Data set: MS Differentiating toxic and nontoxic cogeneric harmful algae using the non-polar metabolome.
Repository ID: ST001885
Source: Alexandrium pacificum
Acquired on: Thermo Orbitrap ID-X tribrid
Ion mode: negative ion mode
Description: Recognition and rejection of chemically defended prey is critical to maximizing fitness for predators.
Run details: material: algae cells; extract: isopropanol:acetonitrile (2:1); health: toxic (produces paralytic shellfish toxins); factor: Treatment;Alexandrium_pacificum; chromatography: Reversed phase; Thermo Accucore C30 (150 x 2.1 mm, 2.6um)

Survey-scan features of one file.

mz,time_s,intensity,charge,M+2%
1149.762,399,1.4e5,1,-
1125.762,400,4.8e5,1,40
1029.537,400,1.5e5,1,-
898.691,400,1.4e5,1,-
805.632,400,1.3e5,-,-
701.549,400,1.2e5,-,-
1031.789,400,1.0e5,1,-
197.808,400,4.6e5,-,-
1078.710,400,2.9e5,1,24
195.811,400,2.8e5,-,-
1079.714,400,1.9e5,1,-
199.805,400,1.7e5,-,-
983.540,400,1.4e5,1,-
653.536,400,1.1e5,-,-
1039.702,401,2.2e5,1,-
924.707,401,1.4e5,1,-
733.708,401,1.2e5,1,-
173.436,401,1.2e5,-,-
1469.368,401,4.8e5,1,-
1409.895,401,3.0e5,1,-
844.595,401,1.7e5,1,-
1039.747,401,1.4e5,1,-
877.694,401,1.1e5,1,-
1335.879,402,1.8e5,-,-
1483.944,403,3.8e5,1,-
799.646,403,5.7e5,1,-
1359.879,403,3.6e5,1,33
971.719,403,1.6e5,1,-
1987.436,403,1.1e5,1,84
1868.443,404,6.4e5,1,86
724.610,404,3.6e5,1,-
946.692,404,2.8e5,1,34
1182.826,404,1.2e5,1,-
925.736,404,1.0e5,-,-
1270.824,404,4.0e5,1,35
1021.736,404,2.0e5,1,-
705.576,405,4.2e5,1,-
1001.697,405,6.4e5,1,-
1045.804,405,4.9e5,1,30
856.689,405,3.6e5,1,16
1104.748,405,1.9e5,-,-
1119.779,405,1.8e5,1,-
720.371,406,3.5e5,1,-
903.636,406,1.8e5,-,-
901.549,406,1.7e5,1,-
1071.820,406,1.4e5,1,-
689.682,406,1.4e5,-,-
1245.826,406,1.0e5,1,-
887.699,406,3.1e5,1,19
861.683,406,2.9e5,1,-
527.448,407,1.5e5,-,-
785.575,407,1.4e5,-,-
1055.697,407,1.1e5,1,-
1543.386,408,3.2e5,1,-
905.640,408,2.7e5,1,-
1101.763,408,1.2e5,1,-
1281.832,408,3.3e5,1,37
1309.863,408,3.1e5,1,33
1033.724,408,2.2e5,1,-
803.604,408,1.1e5,1,-
944.742,409,1.8e5,1,-
1193.750,409,4.4e5,1,30
955.740,409,2.1e5,1,-
1005.756,410,3.7e5,1,30
855.709,410,1.9e5,1,-
1001.710,410,1.3e5,1,-
965.730,410,1.1e5,1,-
495.479,410,9.7e4,-,-
684.547,410,6.0e5,-,-
827.677,410,4.7e5,1,-
293.176,410,4.6e5,1,-
977.709,410,3.2e5,1,22
957.683,410,2.9e5,1,-
701.549,410,2.2e5,1,34
718.716,410,1.8e5,-,-
738.625,410,1.6e5,-,-
711.559,410,1.6e5,-,-
921.704,410,1.4e5,1,-
509.495,410,1.3e5,-,-
949.735,410,1.3e5,1,-
643.532,410,1.1e5,-,-
641.536,410,1.1e5,-,-
998.746,411,1.1e5,1,60
775.755,411,9.9e4,1,-
747.724,411,2.9e5,1,22
231.932,411,2.4e5,-,-
1349.826,411,1.4e5,1,-
173.436,411,1.2e5,-,-
845.797,411,1.0e5,1,-
900.707,411,9.7e4,-,-
1183.768,412,5.9e5,1,33
1171.732,412,4.5e5,1,22
1618.406,412,4.4e5,1,83
607.578,412,3.6e5,1,-
1617.404,412,2.7e5,-,-
1177.794,412,1.8e5,1,-
1196.842,412,1.7e5,1,-
914.731,412,1.3e5,-,-
1027.725,413,4.9e5,1,-
1127.777,413,4.4e5,1,34
